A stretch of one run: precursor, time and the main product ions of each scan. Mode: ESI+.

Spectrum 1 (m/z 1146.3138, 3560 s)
strong (>30%): 355.0261 429.0661 430.1078 1112.2972
medium (5-30%): 266.9016 281.0533 325.0312 340.9340 356.1048 371.1516 372.0173 503.1620 504.0776 1111.3955

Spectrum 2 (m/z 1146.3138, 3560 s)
strong (>30%): 355.0344 429.0559 1111.2430
medium (5-30%): 266.9617 281.0370 325.0012 341.0914 371.0951 445.0896 503.0069 519.2050 1109.7056 1110.5837
weak (<5%): 651.1547

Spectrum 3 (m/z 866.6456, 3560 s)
strong (>30%): 183.9559 681.5596
medium (5-30%): 185.0008 185.9812 262.0512 807.5553
weak (<5%): 659.5616 682.2620 725.6764 779.5386 784.6316 848.6211

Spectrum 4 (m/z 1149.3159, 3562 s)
strong (>30%): 356.0859 429.1144 430.1128 1113.5067 1114.2466
medium (5-30%): 281.0772 341.9819 355.0871 357.1465 357.9498 371.1549 431.1473 432.1780 504.1754

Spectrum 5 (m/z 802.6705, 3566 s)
strong (>30%): 184.0720
medium (5-30%): 120.9654 164.0072 185.0760 198.0877 279.2665 519.2804 661.5474 759.5251
weak (<5%): 121.1004 124.9990 145.9965 622.6083 639.5695

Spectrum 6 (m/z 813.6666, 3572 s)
strong (>30%): 184.0243
medium (5-30%): 184.9781 795.6567
weak (<5%): 186.0575 754.6321

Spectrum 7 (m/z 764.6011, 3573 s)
strong (>30%): 184.0470 184.9862
medium (5-30%): 185.9968 623.4980

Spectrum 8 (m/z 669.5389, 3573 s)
strong (>30%): 313.2522 339.2551 413.3496 651.5362
medium (5-30%): 241.1407 283.1628 284.2310 311.2588 312.3776 321.2761 387.3435 429.0546 545.6091 652.4368

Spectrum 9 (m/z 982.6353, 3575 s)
strong (>30%): 788.6986
medium (5-30%): 355.0880 371.1395 431.2084 502.9601 629.7291 658.5437 701.5388 787.4844 799.7466 820.6686 866.7432 900.8884 966.3481

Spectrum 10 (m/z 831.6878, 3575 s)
strong (>30%): 184.0492
medium (5-30%): 772.6066 813.7258
weak (<5%): 185.0062 669.7634 801.8184

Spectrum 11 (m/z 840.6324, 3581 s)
strong (>30%): 183.9946
medium (5-30%): 184.9792 185.9909 655.5460
weak (<5%): 781.5837 822.7079

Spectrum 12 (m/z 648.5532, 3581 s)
strong (>30%): 327.2952 630.7091 631.5565
medium (5-30%): 269.2069 287.2297 361.2506 613.5610
weak (<5%): 203.1431 629.5569 632.2264

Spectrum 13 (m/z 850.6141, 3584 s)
strong (>30%): 184.0720
medium (5-30%): 709.5989
weak (<5%): 95.0850 124.9993 185.0749 421.3662 422.3682 423.3724

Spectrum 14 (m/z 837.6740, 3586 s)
strong (>30%): 184.0337 778.5710
medium (5-30%): 652.6161 654.5673 777.5864 819.7297
weak (<5%): 696.7021 779.5072

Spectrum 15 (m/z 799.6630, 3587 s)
strong (>30%): 183.9743 659.5862
medium (5-30%): 184.9697 658.6956 782.6838
weak (<5%): 631.6909 657.6038 676.5099 741.5764 757.5848 781.6938

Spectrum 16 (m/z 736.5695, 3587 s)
strong (>30%): 184.0722
medium (5-30%): 185.0757 186.0764
weak (<5%): 124.9991 294.3143

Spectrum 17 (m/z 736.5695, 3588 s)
strong (>30%): 184.0203 185.0170
medium (5-30%): 185.9912 612.6416
weak (<5%): 294.3432 506.4490

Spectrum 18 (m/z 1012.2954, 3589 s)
strong (>30%): 355.1738 429.1607 430.1519 503.0224 504.1821 964.0709
medium (5-30%): 281.0386 282.2990 341.0697 356.0832 371.1447 445.1610 978.2831 995.9253

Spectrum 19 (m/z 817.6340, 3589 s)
strong (>30%): 184.0723
medium (5-30%): 185.0759 186.0765
weak (<5%): 124.9992 187.0800

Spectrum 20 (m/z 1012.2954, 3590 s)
strong (>30%): 281.0509 355.0352 429.0515 503.1729 962.5372 963.2219 977.3126
medium (5-30%): 324.9941 341.0828 371.0224 414.9155 445.0653 651.1012
weak (<5%): 994.3473

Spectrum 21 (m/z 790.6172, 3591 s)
strong (>30%): 183.9983
medium (5-30%): 185.0128 186.0370 605.5800
weak (<5%): 649.6219

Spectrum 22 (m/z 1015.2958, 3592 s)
strong (>30%): 429.0934 430.0867 504.1388 505.0391 966.2845 980.2745
medium (5-30%): 281.0453 355.0893 357.0143 431.2535 432.1385 503.1704 506.0245 965.5513

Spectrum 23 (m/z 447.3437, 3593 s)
strong (>30%): 141.0745 289.0329 307.1649
medium (5-30%): 85.1013 99.0853 149.0183 431.0720
weak (<5%): 429.4742

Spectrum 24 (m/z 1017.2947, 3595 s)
strong (>30%): 357.0423 431.0706 505.0785 967.5132 968.2313 982.3123
medium (5-30%): 282.0758 283.0573 355.1033 430.3578 432.0950 433.1363 504.2814 506.0956

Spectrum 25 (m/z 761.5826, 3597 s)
strong (>30%): 184.0292
medium (5-30%): 185.0314 620.5846
weak (<5%): 743.7054

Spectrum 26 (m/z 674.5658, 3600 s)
strong (>30%): 657.5322
medium (5-30%): 327.2543 353.2863 387.2476 639.5740
weak (<5%): 287.2352 313.1936 361.3153 658.4166

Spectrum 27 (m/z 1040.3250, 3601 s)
strong (>30%): 341.0766 355.1151 356.0138 371.1602 428.9579 430.1096 503.0764 504.2742 964.1340
medium (5-30%): 281.1246 282.0392 342.0636 577.5602 1023.9193

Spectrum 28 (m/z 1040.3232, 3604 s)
strong (>30%): 280.9724 341.0309 355.0920 429.1287 503.0976
medium (5-30%): 250.9883 267.0151 371.0336 445.1214 755.7141 815.7063 963.2527 1021.8419 1023.1097

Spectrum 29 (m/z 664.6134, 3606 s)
strong (>30%): 282.2772 300.2878 646.6090
medium (5-30%): 264.2668 265.2512 318.2982 496.2664 552.3282 608.3911 628.5983 664.6197
weak (<5%): 184.0722 347.3290 495.2632

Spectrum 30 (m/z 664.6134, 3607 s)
strong (>30%): 646.6602
medium (5-30%): 608.4088 628.6540 647.5886
weak (<5%): 552.3270 607.5269 629.5676

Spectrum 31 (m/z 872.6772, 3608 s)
strong (>30%): 687.6515 731.5796 814.6831
medium (5-30%): 184.0826 813.6631 829.5239 854.6028
weak (<5%): 210.1845 504.5451 685.7446 688.7982 710.7578 812.7767 855.9071

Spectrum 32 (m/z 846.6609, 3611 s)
strong (>30%): 184.0067 661.6603 705.6008 787.5961 803.6147
medium (5-30%): 684.6991 788.7437 828.6930
weak (<5%): 185.0567 573.4229 660.7582 663.7402

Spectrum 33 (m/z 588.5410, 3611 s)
strong (>30%): 262.2371 553.5657 570.5932
medium (5-30%): 280.3147 313.3158 314.2701 315.3018 326.3613 558.5618 571.5164
weak (<5%): 250.2616 263.1042 264.1860 569.6913

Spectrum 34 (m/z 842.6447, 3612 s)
strong (>30%): 184.0248
medium (5-30%): 185.0220 186.0076 657.6867 783.5106 799.6248
weak (<5%): 701.6505 824.7886

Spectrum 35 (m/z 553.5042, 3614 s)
strong (>30%): 239.1939 240.1822 553.5032
medium (5-30%): 123.0700 137.0350 221.2189 222.1745 241.1349
weak (<5%): 124.1443 125.0683 138.0600 139.1560 151.0683 165.1007

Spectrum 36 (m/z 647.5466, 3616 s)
strong (>30%): 314.2631 315.2625 316.2460 629.5349
medium (5-30%): 297.2915 298.2236 299.2439 313.2379 317.2625 372.2910 373.2730 389.3181 390.2976 391.2930

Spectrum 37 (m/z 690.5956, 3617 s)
strong (>30%): 184.0722
medium (5-30%): 227.0373 359.0635 361.0247 362.0258 363.0207
weak (<5%): 95.0846 149.0440 151.0413 287.0043 345.0107 357.0678 358.0660 365.0241

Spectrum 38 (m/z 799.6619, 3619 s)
strong (>30%): 184.0466 658.6299
medium (5-30%): 657.7869 781.6595
weak (<5%): 659.2334

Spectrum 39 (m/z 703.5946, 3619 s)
strong (>30%): 184.0167 364.2236 365.2610
medium (5-30%): 339.3168 340.3376 685.6550 686.7029
weak (<5%): 313.3084 381.4624 382.3570 391.3130 392.3098 419.4826 552.1627

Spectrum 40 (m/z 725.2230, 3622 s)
strong (>30%): 364.2362 365.2119 707.4839
medium (5-30%): 361.3028 362.3708 584.6443 601.6808 627.7422 665.5266 666.5042 681.5812 706.4730
weak (<5%): 425.0130 600.5880

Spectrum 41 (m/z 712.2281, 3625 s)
strong (>30%): 266.2824 294.3136
weak (<5%): 99.9727 143.8773 227.7953 417.2119 612.3391 667.0483

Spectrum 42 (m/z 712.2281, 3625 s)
strong (>30%): 294.2862
medium (5-30%): 266.2642 365.3836 429.0887 439.4031 695.6724
weak (<5%): 295.1241 367.4045 427.3993 448.2284 565.5935 591.5894 593.3267 682.5970

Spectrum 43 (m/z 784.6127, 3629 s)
strong (>30%): 643.6146
medium (5-30%): 184.0037 641.6457 642.7249 725.5337
weak (<5%): 601.5311 644.2529

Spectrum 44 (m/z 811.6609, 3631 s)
strong (>30%): 184.0291
medium (5-30%): 751.5339 752.5453 793.6693
weak (<5%): 628.6650 670.7311

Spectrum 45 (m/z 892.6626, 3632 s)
strong (>30%): 184.0059 707.5997
medium (5-30%): 185.0099 186.0797 288.0455 810.6306
weak (<5%): 190.1228 605.6295 606.4073 832.5862 874.6631

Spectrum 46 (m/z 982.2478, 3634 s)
strong (>30%): 266.9596 281.0841 341.0853 355.1279 371.0792 429.0682 445.0870
medium (5-30%): 249.0045 250.9461 265.0086 297.0845 503.0146 519.1616 593.2704

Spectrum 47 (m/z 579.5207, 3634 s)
strong (>30%): 239.1912 240.2357 265.2177 266.2229 267.2278
medium (5-30%): 241.1882 247.1933 248.2122 313.3554 314.2993 315.2585 321.2917 322.2367 505.4962

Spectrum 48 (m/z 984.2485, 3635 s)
strong (>30%): 266.7732 280.9673 341.0803 355.0377 356.0158 357.1121 371.0661 372.1791 429.0405 445.0500 446.2351 447.1316
medium (5-30%): 282.0759 521.0874

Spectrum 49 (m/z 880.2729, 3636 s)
strong (>30%): 237.0777
medium (5-30%): 184.0720 238.0781 239.0742 311.0957
weak (<5%): 163.0596 223.0616

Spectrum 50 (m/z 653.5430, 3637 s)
strong (>30%): 311.1934 339.2514 355.4177 356.2676 385.2738 407.2848 408.2690 548.4691 635.5357
medium (5-30%): 293.1864 297.2308 371.2587 380.2501 576.5050

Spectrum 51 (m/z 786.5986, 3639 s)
strong (>30%): 184.0003
medium (5-30%): 645.6407 768.6329
weak (<5%): 185.0240 727.5458

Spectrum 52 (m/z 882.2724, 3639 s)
strong (>30%): 237.0778 238.0783 239.0743
medium (5-30%): 163.0603 184.0720 240.0759
weak (<5%): 223.0635 241.0710 311.0965 312.0965 313.0928

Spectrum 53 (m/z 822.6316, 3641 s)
strong (>30%): 184.0206 681.6198 762.6117 763.5942
medium (5-30%): 582.4205
weak (<5%): 480.3515 554.4373 638.6780 639.6538

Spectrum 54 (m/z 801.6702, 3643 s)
strong (>30%): 184.0010
medium (5-30%): 184.9742 186.0534 783.6158
weak (<5%): 759.6217 784.6248

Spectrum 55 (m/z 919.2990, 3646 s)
strong (>30%): 734.7081 735.5868 836.7271 859.4021 860.7446 901.7521 902.8890
medium (5-30%): 554.5631 663.4360 680.5760 843.1978 863.7444 900.9031 919.2880

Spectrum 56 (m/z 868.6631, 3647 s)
strong (>30%): 184.0300
medium (5-30%): 185.0377 186.0057 683.6479 792.8009 809.5958
weak (<5%): 237.1282 808.7722 810.7188 850.6409

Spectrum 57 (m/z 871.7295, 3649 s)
strong (>30%): 686.7339 813.6138
medium (5-30%): 184.0817 185.1454 433.4324 606.4909 685.8020 687.5778 688.5979 731.4586 811.9231 812.7733 853.8569 855.0170

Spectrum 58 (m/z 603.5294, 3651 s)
strong (>30%): 265.1826 339.2459 529.4885 603.5362
medium (5-30%): 135.0690 149.0880 165.1984 247.2033 287.1368 321.2262 363.3371 511.4800 547.5969 585.5135

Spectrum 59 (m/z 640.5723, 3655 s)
strong (>30%): 339.2867 340.2950 341.2721 605.6019 622.6725 623.5925
medium (5-30%): 262.2906 640.5691
weak (<5%): 312.3729 314.3260 342.2475 604.6664 624.7365

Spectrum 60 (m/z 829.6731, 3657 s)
strong (>30%): 184.0044
medium (5-30%): 184.8862 465.3094 770.6473 786.5885 811.7021
weak (<5%): 646.6898 688.5319 705.7040

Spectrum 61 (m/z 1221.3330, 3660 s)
strong (>30%): 814.2485 1186.0452
medium (5-30%): 356.2242 371.1083 429.1919 503.2274 504.2771 568.2782 611.3734 827.5724 833.1378 881.8065 949.6644 1160.8429

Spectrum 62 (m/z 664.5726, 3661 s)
strong (>30%): 342.2472 647.5320
medium (5-30%): 288.1544 341.2605 343.2377 362.2771 608.3671 629.5071
weak (<5%): 270.1732 287.1687 289.2448 361.1889 363.2549 646.4418

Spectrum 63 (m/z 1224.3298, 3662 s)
strong (>30%): 818.2211 824.8450 831.6902 832.7323 922.7365 1188.7209 1189.3448
medium (5-30%): 356.0608 432.0472 601.3810 630.8079 1172.6185 1206.0815 1206.9066

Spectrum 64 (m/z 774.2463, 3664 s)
strong (>30%): 184.0721 237.0777
medium (5-30%): 185.0760 238.0781
weak (<5%): 124.9993

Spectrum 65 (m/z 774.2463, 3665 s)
strong (>30%): 183.9935 237.0135 634.6648
medium (5-30%): 185.0240 207.0057 238.0935 311.1231 355.0972 371.0644 372.1679 430.1077 496.3836 633.6866 756.4149

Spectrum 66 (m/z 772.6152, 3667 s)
strong (>30%): 184.0036 631.6229
medium (5-30%): 532.3390 630.6475 754.6143
weak (<5%): 504.4522 713.6053

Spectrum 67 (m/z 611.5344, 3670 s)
strong (>30%): 225.2531 281.2466 295.2118 313.2251 355.1146 356.0366 369.2587
medium (5-30%): 263.1798 269.1843 329.2590 357.0547 371.2623 593.5712 611.5327

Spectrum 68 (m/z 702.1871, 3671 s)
strong (>30%): 209.0465 223.0621 225.0411 227.0205 269.0131 283.0285 285.0079 285.0441 327.0364 339.2871 341.0515 359.0258
medium (5-30%): 184.0720 299.0597

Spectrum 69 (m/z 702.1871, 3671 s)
strong (>30%): 207.0355 252.9983 266.9998 327.0227 341.0489 364.2425 401.0364 415.1256 475.0501
medium (5-30%): 192.9752 281.0413 339.2903 383.3317 386.9993

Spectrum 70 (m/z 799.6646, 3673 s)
strong (>30%): 183.9736
medium (5-30%): 184.9259 659.6099 782.6765
weak (<5%): 631.5558

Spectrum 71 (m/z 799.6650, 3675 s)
strong (>30%): 184.0155
medium (5-30%): 658.7032 781.7102
weak (<5%): 184.8586

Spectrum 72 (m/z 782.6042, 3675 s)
strong (>30%): 390.2539 641.5826
medium (5-30%): 183.9881 364.2411 393.2959 419.3261 421.2973 723.5010 764.5975
weak (<5%): 391.2459 392.2658 420.3034 422.2985 446.2932

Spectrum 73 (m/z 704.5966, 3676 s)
strong (>30%): 184.0421 207.0124 252.9615 266.9986 392.3091
medium (5-30%): 268.0471 269.0135 327.0117 329.0678 341.0799 342.9878 403.0414 489.2992 669.6183

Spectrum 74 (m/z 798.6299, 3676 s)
strong (>30%): 184.0210 657.6027
medium (5-30%): 615.5771 617.6637 618.6413 636.6531 738.6875 739.5715 780.6178
weak (<5%): 184.9742 614.6192 616.6373 635.6730 755.5450

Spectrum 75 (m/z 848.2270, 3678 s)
strong (>30%): 237.0481
medium (5-30%): 206.9984 311.0477 341.0143 355.0399 371.0550 385.0874 429.1012 445.0744 459.0803 533.0732 707.7021 788.5365
weak (<5%): 789.4734

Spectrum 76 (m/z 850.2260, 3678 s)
strong (>30%): 184.0721 237.0776
medium (5-30%): 238.0784 239.0742
weak (<5%): 311.0966 312.0965 355.0684 357.0665

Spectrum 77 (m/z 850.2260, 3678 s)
strong (>30%): 237.0011 238.0865 239.0231 709.6875
medium (5-30%): 184.0154 207.0018 311.0104 312.0823 355.0761 357.1171 371.1356 373.1019 431.1324 708.6503

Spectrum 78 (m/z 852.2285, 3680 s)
strong (>30%): 184.0719
medium (5-30%): 185.0740 237.0778 238.0781 239.0729 668.5927
weak (<5%): 240.0795 327.9676 330.6763 431.4829 522.8534 553.7426 610.1732

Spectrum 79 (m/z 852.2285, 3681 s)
strong (>30%): 183.9843 236.9834 237.9961 239.0067 710.6122 792.5717
medium (5-30%): 206.9739 239.9714 311.0618 313.0424 357.0722 373.1326 709.8109 793.5752

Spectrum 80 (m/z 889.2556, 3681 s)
strong (>30%): 146.9807 184.0721 705.5764 706.5782
medium (5-30%): 185.0756 683.5930 684.5958 829.5656 830.5719
weak (<5%): 176.8374 186.8752 212.2405 527.1779 786.5623

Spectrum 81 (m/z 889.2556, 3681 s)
strong (>30%): 829.5658 830.5929
medium (5-30%): 705.5333 706.6359
weak (<5%): 184.0743 870.9232

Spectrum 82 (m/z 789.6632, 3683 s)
strong (>30%): 184.0065 184.9947 605.5463
medium (5-30%): 186.0051 649.5388 772.7510 773.6835
weak (<5%): 493.3357 517.5322 607.4308

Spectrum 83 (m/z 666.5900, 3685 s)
strong (>30%): 631.5702 649.5326
medium (5-30%): 339.3109 340.2412 341.2307 365.2771 366.2893 367.2358 648.5852
weak (<5%): 338.2983 368.2191 369.2800 477.3243 630.6433

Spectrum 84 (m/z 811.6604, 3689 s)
strong (>30%): 183.9887 751.6095 752.5471
medium (5-30%): 793.6498
weak (<5%): 185.0958 627.6470 628.5583 670.5104 750.5961 782.1415

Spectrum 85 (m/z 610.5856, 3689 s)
strong (>30%): 262.2300 264.2227
medium (5-30%): 262.8867 264.8826 355.0553 366.3653 593.6115
weak (<5%): 266.2348 362.3206 575.6561

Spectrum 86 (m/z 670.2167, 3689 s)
strong (>30%): 149.0440 221.0827 223.0620 225.0414 239.0937 299.0599
medium (5-30%): 281.0505 281.0845 295.1020 355.0698 387.2861

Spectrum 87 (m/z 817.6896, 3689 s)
strong (>30%): 184.0723 185.0758
medium (5-30%): 186.0765 187.0800
weak (<5%): 124.9993

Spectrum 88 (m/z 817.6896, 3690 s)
strong (>30%): 183.9980 185.0277 799.7115
medium (5-30%): 186.0933 187.0995 676.7001 758.6552
weak (<5%): 757.6913 774.6157 795.6185 796.2805 800.6010

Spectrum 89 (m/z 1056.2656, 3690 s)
strong (>30%): 281.0297 340.9892 355.0846 356.0347 371.1025 430.1445 445.1366 446.1024
medium (5-30%): 250.9455 266.9889 282.0150 372.0783 429.1394 504.1525

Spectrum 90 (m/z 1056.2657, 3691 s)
strong (>30%): 267.0085 281.0641 341.0579 355.0447 371.1128 429.0760 445.1549
medium (5-30%): 250.9621 297.0837 324.9819 415.1497 503.1682 519.1489 748.5477

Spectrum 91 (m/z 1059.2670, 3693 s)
strong (>30%): 355.0013 356.0604 371.1705 431.3010 445.0769 447.0246 736.1235 736.9166
medium (5-30%): 281.1654 341.2032 357.0580 371.9584 373.0728 446.0471

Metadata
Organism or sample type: Mus musculus
Study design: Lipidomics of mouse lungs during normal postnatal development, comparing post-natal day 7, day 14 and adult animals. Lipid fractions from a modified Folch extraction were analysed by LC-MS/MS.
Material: lung
Method: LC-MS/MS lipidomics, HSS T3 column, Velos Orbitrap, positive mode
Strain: C57BL/6J
Title: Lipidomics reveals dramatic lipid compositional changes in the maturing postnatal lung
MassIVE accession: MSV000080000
